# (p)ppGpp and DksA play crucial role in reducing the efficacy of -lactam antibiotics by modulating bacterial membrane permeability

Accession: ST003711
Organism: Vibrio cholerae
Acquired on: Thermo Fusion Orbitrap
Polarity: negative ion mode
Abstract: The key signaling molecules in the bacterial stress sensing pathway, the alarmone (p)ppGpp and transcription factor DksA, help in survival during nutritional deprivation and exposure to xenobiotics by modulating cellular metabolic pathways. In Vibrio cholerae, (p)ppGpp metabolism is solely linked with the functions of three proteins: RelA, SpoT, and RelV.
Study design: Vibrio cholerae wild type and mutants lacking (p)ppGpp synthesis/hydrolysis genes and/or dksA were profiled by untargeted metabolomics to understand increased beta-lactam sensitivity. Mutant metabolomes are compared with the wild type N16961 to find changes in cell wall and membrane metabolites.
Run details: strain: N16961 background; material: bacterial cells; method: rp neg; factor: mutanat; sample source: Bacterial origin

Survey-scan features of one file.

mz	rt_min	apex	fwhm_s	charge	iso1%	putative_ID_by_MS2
405.0167	9.00	1.0e5	43	-	-
253.1083	9.00	6.8e4	9	-	-	C13H17O5-
306.9984	9.00	5.4e4	37	-	-
356.9995	9.00	4.3e4	41	-	-
329.0039	9.00	4.3e4	36	-	-
344.9792	9.03	8.4e4	14	-	-
245.0018	9.03	5.5e4	12	-	-
361.0102	9.03	4.9e4	34	-	-
403.0011	9.03	4.8e4	52	-	-
401.9257	9.03	3.9e4	126	-	-
251.0926	9.06	1.9e5	7	-	-
256.9856	9.06	1.6e5	7	-	-
259.0012	9.06	9.3e4	12	-	-
280.9827	9.06	5.8e4	12	-	-
320.9980	9.06	5.6e4	50	-	-
343.0039	9.06	4.1e4	11	-	-
262.9923	9.09	7.9e4	9	-	-
378.9186	9.09	5.9e4	156	-	-
300.9919	9.09	4.1e4	48	-	-
316.9480	9.12	1.4e5	144	-	-
376.9854	9.12	1.2e5	28	-	-
102.9566	9.12	1.1e5	259	-	-
180.9731	9.12	9.6e4	350	-	-
384.9355	9.12	7.6e4	130	-	-
305.0030	9.12	6.5e4	43	-	-
226.9661	9.12	5.6e4	157	-	-
282.9824	9.15	1.3e5	11	-	-
408.9917	9.15	9.9e4	41	-	-
328.9881	9.15	6.3e4	11	-	-
338.9886	9.15	6.0e4	39	-	-
346.9944	9.15	4.7e4	25	-	-
385.0105	9.15	4.5e4	55	-	-
324.9890	9.15	4.3e4	34	-	-
332.9980	9.15	3.8e4	62	-	-
455.0136	9.18	8.7e4	46	-	-
469.0292	9.18	6.4e4	45	-	-
437.0230	9.18	6.3e4	45	-	-
374.9898	9.18	4.5e4	37	-	-
294.9823	9.18	3.9e4	11	-	-
314.9886	9.21	2.4e5	9	-	-
274.9762	9.21	1.3e5	9	-	-
440.9980	9.21	1.1e5	37	-	-
360.9944	9.21	5.3e4	9	-	-
306.9193	9.21	5.0e4	132	-	-
193.0870	9.24	7.0e5	7	-	-	C11H13O3-
240.9906	9.24	4.5e4	46	-	-
426.9824	9.24	3.8e4	39	-	-
253.1447	9.27	4.5e5	7	-	-
251.0927	9.27	2.3e5	7	-	-
207.1027	9.27	2.1e5	7	-	-
473.0041	9.27	8.7e4	46	-	-
322.9936	9.27	7.8e4	43	-	-
370.9949	9.27	5.8e4	55	-	-
451.0023	9.27	4.4e4	53	-	-
318.9824	9.27	4.4e4	32	-	-
298.9934	9.27	4.2e4	16	-	-
337.0092	9.29	4.7e4	36	-	-
350.9886	9.29	4.4e4	61	-	-
325.0090	9.29	4.3e4	32	-	-
248.9606	9.32	2.1e5	156	-	-
379.0007	9.32	6.5e4	32	-	-
452.9230	9.32	5.4e4	103	-	-
483.0085	9.32	4.5e4	55	-	-
356.9793	9.32	3.8e4	41	-	-
505.0105	9.35	1.0e5	43	1	14
487.0198	9.35	8.7e4	45	1	14
490.9948	9.35	6.6e4	46	-	-
519.0261	9.35	6.3e4	41	-	-
342.9997	9.35	6.1e4	27	-	-
551.0324	9.35	4.8e4	45	-	-
435.0073	9.35	4.6e4	53	-	-
467.0136	9.35	4.6e4	52	-	-
501.0355	9.35	4.4e4	41	-	-
500.9991	9.35	4.1e4	55	-	-
394.9762	9.35	4.1e4	12	-	-
449.0230	9.35	4.0e4	50	-	-
420.9918	9.35	4.0e4	52	-	-
499.0198	9.35	3.8e4	50	-	-
354.9998	9.38	7.5e4	32	-	-
537.0168	9.38	7.4e4	46	-	-
334.9935	9.38	4.2e4	45	-	-
415.0011	9.38	4.0e4	46	-	-
396.9912	9.41	5.0e4	32	-	-
420.2506	9.44	5.5e6	7	-	-	C22H34N3O5-
410.2218	9.44	4.0e5	5	-	-
506.1965	9.44	7.6e4	7	-	-
480.3097	9.47	1.4e5	20	1	27
523.0011	9.47	7.4e4	46	-	-
452.9980	9.47	4.7e4	54	-	-
569.0229	9.50	6.0e4	43	-	-
388.9856	9.50	4.1e4	52	-	-
293.1760	9.53	1.8e6	9	1	19
361.1635	9.53	2.0e5	5	-	-
555.0074	9.53	7.0e4	43	-	-
458.9886	9.53	5.6e4	39	-	-
432.9917	9.53	4.0e4	48	-	-
485.0042	9.56	4.8e4	52	-	-
517.0105	9.56	4.7e4	46	-	-
392.9967	9.56	4.7e4	27	-	-
447.1345	9.59	5.9e5	5	-	-
372.9904	9.59	7.9e4	23	-	-
360.9904	9.59	5.9e4	18	-	-
583.0386	9.59	4.5e4	43	-	-
572.9980	9.62	6.2e4	37	-	-
601.0293	9.62	6.2e4	41	-	-
340.9841	9.62	6.0e4	34	-	-
581.0230	9.62	4.1e4	45	-	-
285.1263	9.65	2.1e5	5	-	-
587.0136	9.65	6.9e4	43	-	-
540.9918	9.65	4.7e4	48	-	-
502.9950	9.65	4.6e4	43	-	-
597.0177	9.65	3.9e4	52	-	-
194.0822	9.68	1.0e6	5	-	-	C10H12NO3-
651.0263	9.68	5.2e4	36	-	-
323.2594	9.68	4.3e4	11	-	-
615.0085	9.68	3.8e4	46	-	-
637.0105	9.71	7.5e4	36	-	-
619.0199	9.71	7.3e4	37	-	-
605.0043	9.71	6.1e4	39	-	-
549.0166	9.71	4.5e4	46	-	-
535.0012	9.71	4.5e4	48	-	-
437.0030	9.71	4.4e4	34	-	-
590.9888	9.71	3.9e4	36	-	-
291.1604	9.74	1.8e5	5	-	-	C17H23O4-
669.0169	9.74	4.8e4	36	-	-
633.0356	9.74	4.5e4	36	-	-
599.0137	9.74	4.3e4	39	-	-
655.0013	9.80	4.2e4	36	-	-
567.0073	9.83	4.6e4	45	-	-
622.9949	9.83	4.1e4	36	-	-
523.3044	9.83	4.1e4	12	-	-
617.0043	9.83	3.9e4	39	-	-
454.9937	9.86	4.0e4	34	-	-
584.9979	9.86	3.9e4	37	-	-
390.9811	9.86	3.9e4	27	-	-
266.1036	9.92	2.2e5	5	-	-
215.1653	9.98	2.5e5	5	-	-
468.2370	9.98	1.3e5	7	-	-
157.0117	9.98	4.1e4	128	-	-
233.1548	10.04	3.9e5	7	1	15
687.4804	10.04	4.0e4	32	-	-
645.4505	10.07	1.1e5	39	-	-	PA 32:1, C35H67O8P [M-H]-
295.1375	10.07	8.4e4	16	1	20
422.2316	10.10	8.0e4	11	-	-
485.2829	10.10	7.1e4	16	1	31
506.3255	10.10	3.9e4	7	-	-
283.1375	10.13	1.8e5	9	1	16	C15H23O3S-
293.1796	10.13	1.3e5	9	-	-	C14H29O4S-
313.2386	10.13	9.7e4	7	-	-
714.5083	10.19	2.2e6	29	1	43
782.4957	10.19	1.9e5	30	1	44	C40H74NNaO10P-
686.4770	10.19	9.1e4	32	-	-
744.5554	10.19	8.0e4	30	1	48
787.4747	10.19	5.8e4	37	1	41
850.4832	10.19	5.7e4	32	-	-
646.4540	10.19	4.5e4	34	1	22
716.5241	10.22	9.6e5	52	1	44	PE 34:1, C39H76NO8P [M-H]-
241.1810	10.22	2.1e5	7	-	-	C14H25O3-
784.5124	10.22	8.9e4	29	1	45
659.4661	10.22	4.8e4	52	-	-
632.4301	10.22	4.5e4	18	1	39
704.4876	10.25	9.6e4	25	1	38
265.1481	10.31	3.2e7	9	1	13
333.1354	10.31	5.9e5	9	1	12
350.1255	10.31	1.3e5	9	-	-
401.1229	10.31	8.5e4	9	-	-
307.1586	10.34	2.6e5	7	1	11
424.2471	10.39	7.2e5	7	1	18
250.1450	10.39	2.0e5	5	-	-
297.1531	10.42	1.4e7	11	1	17	C16H25O3S-
365.1405	10.42	3.4e5	11	1	20	C17H26NaO5S-
276.1607	10.45	4.1e5	5	1	17	C16H22NO3-
433.1279	10.45	6.0e4	9	1	17
718.5298	10.48	8.7e4	41	-	-
678.4720	10.51	5.1e4	12	1	32
450.2628	10.54	4.5e6	12	1	23
518.2502	10.54	2.8e5	5	1	25
511.3043	10.54	1.4e5	9	1	28	LPG 18:0, C24H49O9P [M-H]-
455.2418	10.54	8.8e4	7	-	-
297.2437	10.54	7.8e4	5	-	-
586.2378	10.54	5.7e4	5	-	-
773.5342	10.54	4.9e4	23	1	44
702.4721	10.54	3.9e4	11	1	49
745.5026	10.57	6.6e5	43	1	44	PG 34:2, C40H75O10P [M-H]-
690.4985	10.57	9.9e4	32	1	17
309.1745	10.60	4.8e6	9	1	15
473.2827	10.60	2.2e5	11	1	27
377.1617	10.60	9.1e4	7	-	-
269.2124	10.66	2.7e6	5	1	17
337.1998	10.66	1.1e5	5	-	-	C17H30NaO5-
305.1894	10.66	9.3e4	5	-	-
321.1740	10.66	7.8e4	9	-	-	C15H29O5S-
279.1637	10.66	6.8e4	11	1	13
323.1686	10.69	1.7e5	21	1	17	C18H27O3S-
311.1688	10.75	2.6e7	12	1	19	C17H27O3S-
275.1688	10.75	6.0e5	11	1	15	C14H27O3S-
379.1561	10.75	3.9e5	16	1	19	C18H28NaO5S-
447.1436	10.75	4.7e4	14	1	21
353.2004	10.78	1.6e6	7	1	18
362.2466	10.78	2.8e5	7	1	18
